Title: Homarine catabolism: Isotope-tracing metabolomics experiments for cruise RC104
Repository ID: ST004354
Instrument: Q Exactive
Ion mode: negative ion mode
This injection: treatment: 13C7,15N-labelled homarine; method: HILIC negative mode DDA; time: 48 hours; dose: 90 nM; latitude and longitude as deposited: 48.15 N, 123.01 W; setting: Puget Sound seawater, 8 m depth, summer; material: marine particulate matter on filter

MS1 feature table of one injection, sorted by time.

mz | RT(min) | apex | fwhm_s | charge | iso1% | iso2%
61.995 | 14.52 | 7.1e6 | 47 | - | - | -
62.996 | 14.52 | 5.4e6 | 49 | - | - | -
216.896 | 14.52 | 1.8e6 | 38 | - | - | -
96.713 | 14.52 | 1.5e6 | 8 | - | - | -
61.115 | 14.52 | 7.2e5 | 24 | - | - | -
96.870 | 14.52 | 4.3e5 | 8 | - | - | -
138.936 | 14.52 | 2.5e5 | 18 | - | - | -
157.015 | 14.52 | 2.4e5 | 4 | - | - | -
214.079 | 14.52 | 2.4e5 | 11 | - | - | -
194.225 | 14.52 | 2.1e5 | 7 | - | - | -
152.917 | 14.53 | 8.3e5 | 52 | - | - | -
96.974 | 14.53 | 5.9e5 | 8 | - | - | -
96.975 | 14.55 | 1.1e6 | 4 | - | - | -
218.893 | 14.55 | 2.6e5 | 15 | - | - | -
98.963 | 14.57 | 8.0e6 | 9 | - | - | -
96.953 | 14.57 | 3.9e6 | 10 | - | - | -
96.941 | 14.57 | 1.3e6 | 5 | - | - | -
213.073 | 14.57 | 2.5e5 | 18 | - | - | -
61.017 | 14.58 | 2.2e5 | 11 | - | - | -
100.954 | 14.58 | 1.9e5 | 8 | - | - | -
123.705 | 14.58 | 1.3e5 | 6 | - | - | -
79.956 | 14.60 | 2.0e6 | 9 | - | - | -
95.951 | 14.60 | 2.6e5 | 12 | - | - | -
314.877 | 14.62 | 3.7e5 | 23 | - | - | -
195.631 | 14.62 | 2.7e5 | 25 | - | - | -
107.943 | 14.62 | 2.5e5 | 15 | - | - | -
61.996 | 14.63 | 7.6e5 | 42 | - | - | -
61.001 | 14.63 | 6.9e5 | 15 | - | - | -
96.970 | 14.63 | 4.5e5 | 19 | - | - | -
97.003 | 14.63 | 2.2e5 | 8 | - | - | -
316.861 | 14.64 | 9.6e5 | 25 | - | - | -
97.207 | 14.64 | 6.7e5 | 7 | - | - | -
96.944 | 14.64 | 6.0e5 | 3 | - | - | -
96.947 | 14.64 | 4.3e5 | 20 | - | - | -
96.983 | 14.64 | 2.1e5 | 17 | - | - | -
96.934 | 14.64 | 1.7e5 | 12 | - | - | -
314.864 | 14.66 | 5.1e6 | 27 | - | - | -
106.040 | 14.66 | 2.9e6 | 5 | - | - | -
79.956 | 14.66 | 2.3e6 | 3 | - | - | -
292.895 | 14.66 | 2.1e6 | 19 | - | - | -
